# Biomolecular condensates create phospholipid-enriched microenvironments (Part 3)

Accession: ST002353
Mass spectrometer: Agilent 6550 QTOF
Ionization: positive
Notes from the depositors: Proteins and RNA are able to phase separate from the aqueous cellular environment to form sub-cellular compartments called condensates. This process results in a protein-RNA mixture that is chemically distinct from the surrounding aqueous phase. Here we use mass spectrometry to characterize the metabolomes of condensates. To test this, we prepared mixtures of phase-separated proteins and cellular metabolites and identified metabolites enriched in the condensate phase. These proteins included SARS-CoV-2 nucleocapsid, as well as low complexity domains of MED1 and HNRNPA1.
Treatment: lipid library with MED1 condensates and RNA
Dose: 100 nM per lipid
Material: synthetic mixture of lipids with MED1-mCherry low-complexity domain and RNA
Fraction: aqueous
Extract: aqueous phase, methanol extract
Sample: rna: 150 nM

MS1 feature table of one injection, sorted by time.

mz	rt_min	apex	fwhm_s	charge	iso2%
223.150	2.34	7.5e3	6	-	-
234.185	2.36	2.3e4	10	-	-
346.346	2.36	2.1e4	13	-	-
280.145	2.36	8.3e3	14	-	-
744.582	2.36	8.2e3	17	-	-
242.181	2.36	6.3e3	8	-	-
156.953	2.36	6.2e3	8	-	-
538.443	2.38	1.8e4	6	-	-
344.326	2.38	1.1e4	10	-	-
245.137	2.38	1.1e4	19	-	-
876.661	2.38	9.7e3	13	-	-
232.163	2.38	7.4e3	7	-	-
540.535	2.39	1.7e4	5	-	-
374.377	2.39	1.4e4	13	-	-
216.159	2.39	1.1e4	37	-	-
402.408	2.39	9.6e3	11	-	-
390.335	2.39	6.9e3	6	-	-
88.038	2.41	4.2e4	7	-	-
208.134	2.41	2.8e4	18	-	-
512.504	2.41	2.1e4	5	-	-
359.315	2.41	1.7e4	34	-	-
245.100	2.41	1.7e4	17	-	-
508.544	2.41	1.4e4	6	-	-
360.322	2.41	1.3e4	13	-	-
348.289	2.41	1.3e4	8	-	-
703.539	2.41	1.3e4	30	-	-
531.488	2.41	1.2e4	6	-	-
376.340	2.41	1.1e4	22	-	-
545.503	2.41	9.9e3	5	-	-
362.305	2.41	9.3e3	10	-	-
407.384	2.41	8.3e3	7	-	-
374.340	2.41	7.2e3	8	-	-
536.574	2.41	6.7e3	4	-	-
730.566	2.41	6.6e3	7	-	-
318.315	2.43	4.0e4	12	-	-
452.482	2.43	3.4e4	5	-	-
480.513	2.43	2.3e4	6	-	-
517.472	2.43	1.7e4	6	-	-
260.236	2.43	1.7e4	11	-	-
334.273	2.43	1.7e4	8	-	-
519.488	2.43	1.6e4	6	-	-
503.457	2.43	1.6e4	6	-	-
331.284	2.43	1.4e4	32	-	-
346.309	2.43	1.3e4	9	-	-
301.239	2.43	9.4e3	6	-	-
281.063	2.43	9.1e3	14	-	-
261.241	2.43	9.0e3	21	-	-
320.294	2.43	9.0e3	6	-	-
255.158	2.43	8.5e3	9	-	-
218.106	2.43	8.4e3	8	-	-
468.476	2.43	7.7e3	27	-	-
440.445	2.43	7.7e3	23	-	-
113.059	2.43	7.6e3	21	-	-
256.199	2.43	7.5e3	6	-	-
393.058	2.43	7.2e3	11	-	-
360.362	2.44	2.4e4	13	-	-
318.280	2.44	2.2e4	7	-	-
240.146	2.44	1.9e4	23	-	-
332.294	2.44	1.9e4	10	-	-
320.258	2.44	1.7e4	10	-	-
292.264	2.44	1.6e4	7	-	-
278.249	2.44	1.4e4	10	-	-
306.278	2.44	1.3e4	10	-	-
190.106	2.44	1.1e4	23	-	-
302.282	2.44	1.1e4	12	-	-
205.108	2.44	1.0e4	17	-	-
483.382	2.44	9.7e3	5	-	-
386.328	2.44	7.8e3	18	-	-
365.344	2.44	7.2e3	5	-	-
253.141	2.44	6.8e3	4	-	-
256.156	2.44	6.8e3	5	-	-
235.130	2.44	6.6e3	6	-	-
298.310	2.46	3.4e4	5	-	-
298.346	2.46	2.8e4	4	-	-
306.243	2.46	2.4e4	8	-	-
264.233	2.46	1.9e4	9	-	-
333.327	2.46	1.8e4	8	-	-
288.266	2.46	1.7e4	10	-	-
232.205	2.46	1.2e4	9	-	-
308.188	2.46	1.1e4	10	-	-
356.351	2.46	1.1e4	11	-	-
173.086	2.46	1.0e4	13	-	-
337.313	2.46	8.9e3	26	-	-
317.293	2.46	8.4e3	6	-	-
361.346	2.46	8.3e3	7	-	-
468.244	2.46	8.0e3	20	-	-
384.381	2.46	7.9e3	18	-	-
384.348	2.46	7.8e3	18	-	-
412.414	2.46	7.1e3	24	-	-
155.069	2.46	6.3e3	9	-	-
168.011	2.48	4.0e4	12	-	-
304.264	2.48	2.7e4	8	-	-
236.201	2.48	2.6e4	7	-	-
290.249	2.48	2.6e4	6	-	-
288.181	2.48	1.6e4	31	-	-
543.146	2.48	1.5e4	12	-	-
326.342	2.48	1.5e4	5	-	-
366.373	2.48	1.3e4	6	-	-
270.083	2.48	1.2e4	5	-	-
280.264	2.48	1.2e4	4	-	-
295.262	2.48	1.1e4	13	-	-
342.334	2.48	1.1e4	5	-	-
274.252	2.48	9.5e3	10	-	-
298.248	2.48	9.1e3	10	-	-
354.338	2.48	8.5e3	5	-	-
326.307	2.48	8.3e3	6	-	-
155.083	2.48	8.0e3	9	-	-
328.320	2.48	7.5e3	4	-	-
193.087	2.48	6.9e3	8	-	-
303.273	2.48	6.8e3	4	-	-
308.220	2.48	6.8e3	4	-	-
359.047	2.48	6.8e3	5	-	-
300.216	2.48	5.7e3	8	-	-
521.164	2.49	3.6e4	14	-	-
270.279	2.49	3.4e4	6	-	-
192.175	2.49	3.0e4	9	-	-
276.232	2.49	2.9e4	8	-	-
229.107	2.49	1.5e4	14	-	-
224.129	2.49	1.4e4	48	-	-
270.219	2.49	1.2e4	4	-	-
254.141	2.49	1.1e4	7	-	-
314.273	2.49	1.1e4	11	-	-
328.288	2.49	1.0e4	10	-	-
178.072	2.49	9.7e3	9	-	-
155.088	2.49	9.3e3	9	-	-
309.283	2.49	8.9e3	6	-	-
356.317	2.49	8.7e3	12	-	-
344.209	2.49	8.5e3	12	-	-
322.294	2.49	8.1e3	5	-	-
289.254	2.49	7.8e3	8	-	-
398.364	2.49	7.4e3	23	-	-
264.196	2.51	3.5e4	7	-	-
209.200	2.51	2.8e4	5	-	-
250.216	2.51	2.3e4	9	-	-
196.046	2.51	2.1e4	6	-	-
242.249	2.51	1.9e4	4	-	-
816.640	2.51	1.9e4	22	1	-
282.279	2.51	1.9e4	10	-	-
948.720	2.51	1.9e4	14	1	-
222.186	2.51	1.8e4	8	-	-
168.999	2.51	1.7e4	7	-	-
263.214	2.51	1.6e4	6	-	-
263.235	2.51	1.6e4	5	-	-
149.008	2.51	1.5e4	13	-	-
298.276	2.51	1.2e4	10	-	-
260.199	2.51	1.2e4	4	-	-
191.105	2.51	1.0e4	8	-	-
265.215	2.51	8.8e3	6	-	-
270.245	2.51	8.8e3	7	-	-
256.203	2.51	8.6e3	4	-	-
248.166	2.51	8.2e3	4	-	-
300.288	2.51	7.8e3	4	-	-
296.260	2.51	7.6e3	4	-	-
327.202	2.51	7.3e3	12	-	-
262.215	2.53	3.8e4	6	-	-
228.232	2.53	3.7e4	5	-	-
163.075	2.53	3.7e4	6	-	-
195.185	2.53	3.6e4	4	-	-
258.241	2.53	2.9e4	4	-	-
194.154	2.53	2.5e4	7	-	-
380.015	2.53	2.2e4	7	-	-
249.192	2.53	2.2e4	4	-	-
532.011	2.53	1.9e4	4	-	-
233.191	2.53	1.9e4	5	-	-
502.193	2.53	1.8e4	13	-	-
210.115	2.53	1.7e4	47	-	-
178.159	2.53	1.5e4	5	-	-
180.138	2.53	1.4e4	7	-	-
258.211	2.53	8.2e3	8	-	-
137.095	2.54	3.1e4	5	-	-
248.201	2.54	2.4e4	6	-	-
238.180	2.54	2.3e4	8	-	-
193.160	2.54	2.0e4	5	-	-
166.121	2.54	1.9e4	5	-	-
222.144	2.54	1.5e4	4	-	-
788.608	2.54	8.5e3	12	-	-
507.148	2.54	7.6e3	7	-	-
181.169	2.56	3.5e4	4	-	-
211.180	2.56	2.9e4	4	-	-
517.212	2.56	2.4e4	13	1	-
250.179	2.56	2.2e4	11	-	-
164.143	2.56	1.3e4	4	-	-
221.151	2.56	8.2e3	5	-	-
167.154	2.58	3.8e4	4	-	-
236.164	2.58	2.6e4	47	-	-
153.091	2.58	2.1e4	5	-	-
152.107	2.58	1.7e4	4	-	-
196.134	2.58	1.6e4	29	-	-
227.205	2.58	1.2e4	4	-	-
502.037	2.59	2.4e4	4	-	-
214.146	2.59	1.6e4	6	-	-
253.185	2.59	1.2e4	4	-	-
123.080	2.61	4.2e4	4	-	-
139.123	2.61	3.7e4	4	-	-
220.170	2.61	3.4e4	6	-	-
323.109	2.62	4.2e4	5	-	-
151.097	2.62	3.9e4	24	-	-
215.103	2.62	2.7e4	5	-	-
317.057	2.64	4.3e4	14	-	-
208.047	2.64	3.9e4	4	-	-
125.071	2.66	3.8e4	13	-	-
129.066	2.71	4.1e4	19	-	-
162.076	2.71	3.5e4	20	-	-
860.667	2.76	2.6e4	11	-	-
283.263	2.76	2.0e4	13	-	-
164.092	2.77	3.6e4	14	-	-
61.039	2.77	2.1e4	8	-	-
203.107	2.77	1.9e4	12	-	-
143.080	2.79	3.6e4	20	-	-
255.194	2.79	2.9e4	21	-	-
245.101	2.79	2.2e4	8	-	-
432.241	2.79	1.9e4	17	-	-
241.181	2.81	2.8e4	40	-	-
313.273	2.81	1.9e4	10	-	-
186.077	2.81	1.6e4	5	-	-
370.261	2.82	1.9e4	20	-	-
212.151	2.84	3.3e4	11	-	-
218.104	2.84	3.2e4	15	-	-
255.232	2.84	2.9e4	15	-	-
277.252	2.84	2.5e4	14	-	-
279.162	2.84	2.3e4	14	-	-
222.120	2.84	1.9e4	14	-	-
307.202	2.84	1.8e4	13	-	-
122.097	2.84	1.6e4	5	-	-
217.106	2.86	4.3e4	13	-	-
134.082	2.86	2.9e4	13	-	-
291.266	2.86	2.9e4	20	-	-
307.302	2.86	2.8e4	32	-	-
213.150	2.86	2.3e4	13	-	-
285.242	2.86	1.9e4	13	-	-
161.097	2.86	1.7e4	8	-	-
263.236	2.87	2.8e4	14	-	-
241.217	2.87	2.8e4	14	-	-
208.171	2.87	1.8e4	10	-	-
259.131	2.89	3.4e4	9	-	-
342.228	2.89	1.8e4	9	-	-
257.176	2.89	1.8e4	9	-	-
89.071	2.91	2.3e4	9	-	-
236.098	2.91	2.2e4	14	-	-
227.165	2.92	2.5e4	22	-	-
213.186	2.92	2.3e4	12	-	-
141.067	2.92	1.8e4	6	-	-
227.201	2.94	2.7e4	13	-	-
249.223	2.94	1.7e4	8	-	-
149.026	2.99	3.4e4	45	-	-
254.179	2.99	2.9e4	23	-	-
291.270	2.99	2.8e4	16	-	-
241.220	2.99	2.7e4	30	-	-
269.217	2.99	2.5e4	16	-	-
213.191	2.99	2.3e4	16	-	-
219.144	2.99	2.2e4	11	-	-
279.168	2.99	2.2e4	16	-	-
277.258	2.99	2.2e4	14	-	-
213.156	2.99	2.1e4	14	-	-
208.124	2.99	2.0e4	5	-	-
227.206	3.00	2.6e4	19	-	-
790.589	3.02	2.7e4	25	-	-
121.046	3.04	2.8e4	8	-	-
351.229	3.06	2.6e4	57	-	-
121.056	3.09	2.4e4	8	-	-
307.207	3.09	1.9e4	23	-	-
170.121	3.10	2.9e4	31	-	-
904.693	3.10	2.5e4	15	-	-
89.071	3.15	2.5e4	130	-	-
177.090	3.20	2.7e4	109	-	-
238.145	3.22	2.2e4	22	-	-
931.194	3.24	2.0e4	69	-	-
167.094	3.27	3.6e4	14	-	-
901.237	3.35	2.1e4	69	-	-
186.076	3.39	2.4e4	8	-	-
834.615	3.40	2.1e4	15	-	-
232.119	3.44	2.5e4	13	-	-
948.719	3.45	2.6e4	19	-	-
291.264	3.58	2.1e4	32	-	-
236.097	3.60	2.4e4	156	-	-
190.091	3.65	3.0e4	183	-	-
262.129	3.73	2.8e4	16	-	-
203.104	3.78	2.1e4	16	-	-
127.015	3.82	2.6e4	8	-	-
328.234	3.83	2.2e4	11	-	-
122.096	3.87	1.7e4	13	-	-
992.746	4.00	2.2e4	13	-	-
149.023	4.06	2.0e4	32	-	-
227.199	4.10	1.8e4	9	-	-
295.199	4.15	3.0e4	10	-	-
415.212	4.18	2.1e4	30	-	-
901.237	4.18	1.8e4	16	-	-
331.054	4.20	2.1e4	72	-	-
292.191	4.25	2.1e4	31	-	-
291.263	4.25	1.9e4	18	-	-
194.103	4.28	2.4e4	8	-	-
209.157	4.28	2.1e4	29	-	-
351.227	4.31	2.2e4	23	-	-
353.233	4.33	1.8e4	11	-	-
774.590	4.34	1.9e4	30	-	-
277.143	4.54	2.6e4	11	-	-
1036.772	4.56	1.8e4	10	-	-
292.191	4.79	1.9e4	33	-	-
348.043	4.83	3.7e4	47	-	-
177.088	4.84	1.9e4	18	-	-
307.202	4.84	1.8e4	6	-	-
209.156	4.84	1.8e4	17	-	-
149.023	4.86	1.7e4	8	-	-
774.589	4.89	1.8e4	8	-	-
291.263	4.92	2.0e4	23	-	-
774.590	4.99	1.8e4	9	-	-
219.175	5.06	3.5e4	157	-	-
183.077	5.12	2.3e4	11	-	-
340.260	5.27	2.4e4	11	-	-
1080.798	5.27	2.3e4	12	-	-
549.417	5.27	1.8e4	8	-	-
393.210	5.37	2.2e4	10	-	-
89.071	5.44	1.7e4	10	-	-
571.431	5.78	3.5e4	14	2	-
1124.825	5.78	2.6e4	10	-	-
280.208	5.83	2.9e4	75	-	-
1168.850	6.17	2.2e4	8	-	-
579.428	6.31	2.3e4	6	-	-
210.080	6.41	2.0e4	4	-	-
275.175	6.56	2.0e4	45	-	-
317.056	6.59	2.1e4	11	-	-
368.255	6.61	2.0e4	30	-	-
208.170	6.63	3.1e4	328	-	-
601.441	6.66	3.0e4	9	2	-
331.054	6.69	2.2e4	66	-	-
312.191	6.76	1.9e4	12	-	-
226.152	6.88	1.8e4	20	-	-
623.454	6.96	2.7e4	8	-	-
249.108	7.08	4.2e4	38	-	-
233.114	7.08	2.0e4	17	-	-
609.146	7.17	4.1e4	22	-	-
901.237	7.17	4.0e4	24	-	-
368.255	7.22	1.7e4	14	-	-
645.467	7.29	2.8e4	9	2	-
352.231	7.42	1.6e4	9	-	-
667.480	7.55	2.7e4	10	2	-
368.254	7.55	1.5e4	14	-	-
116.107	7.67	2.5e4	29	-	-
190.090	7.67	2.3e4	53	-	-
372.078	7.72	1.9e4	66	-	-
331.054	7.75	3.1e4	76	-	-
566.428	7.75	2.6e4	7	-	-
321.315	7.75	1.8e4	12	-	-
689.493	7.82	2.2e4	10	-	-
629.153	7.87	4.0e4	68	-	-
272.080	7.87	2.7e4	9	-	-
943.225	7.87	1.7e4	39	-	-
250.144	7.87	1.2e4	66	-	-
176.094	7.88	3.2e4	10	-	-
399.357	7.88	1.8e4	8	-	-
253.135	7.88	1.2e4	5	-	-
196.169	7.90	1.3e4	7	-	-
285.206	7.90	1.1e4	4	-	-
323.135	7.92	1.6e4	10	-	-
275.111	7.92	1.4e4	7	-	-
725.522	7.93	3.7e4	12	2	-
125.071	7.93	1.1e4	6	-	-
132.102	7.95	3.3e4	9	-	-
424.269	7.95	1.6e4	7	-	-
127.073	7.98	3.9e4	13	-	-
711.506	8.10	1.5e4	7	-	-
144.066	8.12	2.3e4	19	-	-
362.059	8.12	1.2e4	16	-	-
188.075	8.12	1.1e4	6	-	-
192.123	8.17	2.5e4	10	-	-
424.270	8.17	1.6e4	6	-	-
747.535	8.18	2.2e4	13	2	-
609.146	8.22	9.6e3	11	-	-
89.070	8.23	2.2e4	100	-	-
60.054	8.23	1.3e4	5	-	-
425.288	8.25	2.4e4	82	-	-
337.062	8.25	1.1e4	12	-	-
261.144	8.28	1.2e4	7	-	-
338.233	8.30	1.4e4	88	-	-
167.080	8.30	1.4e4	27	-	-
176.103	8.30	1.0e4	9	-	-
259.198	8.30	9.4e3	9	-	-
229.119	8.31	1.6e4	9	-	-
188.091	8.31	1.4e4	67	-	-
188.075	8.31	1.1e4	11	-	-
226.188	8.33	1.7e4	9	-	-
281.137	8.33	1.3e4	9	-	-
314.184	8.33	1.2e4	7	-	-
332.184	8.35	4.3e4	24	-	-
153.064	8.35	2.2e4	33	-	-
319.137	8.35	1.5e4	6	-	-
142.061	8.35	9.9e3	6	-	-
376.211	8.37	1.7e4	18	-	-
359.183	8.37	1.6e4	15	-	-
393.057	8.37	1.5e4	33	-	-
324.217	8.37	1.3e4	72	-	-
64.015	8.37	1.2e4	65	-	-
313.237	8.38	1.7e4	88	-	-
323.185	8.38	1.7e4	87	-	-
200.053	8.38	1.6e4	12	-	-
236.166	8.38	1.6e4	92	-	-
168.102	8.38	1.6e4	76	-	-
214.032	8.40	3.7e4	7	-	-
391.019	8.40	2.4e4	32	-	-
307.150	8.40	1.4e4	16	-	-
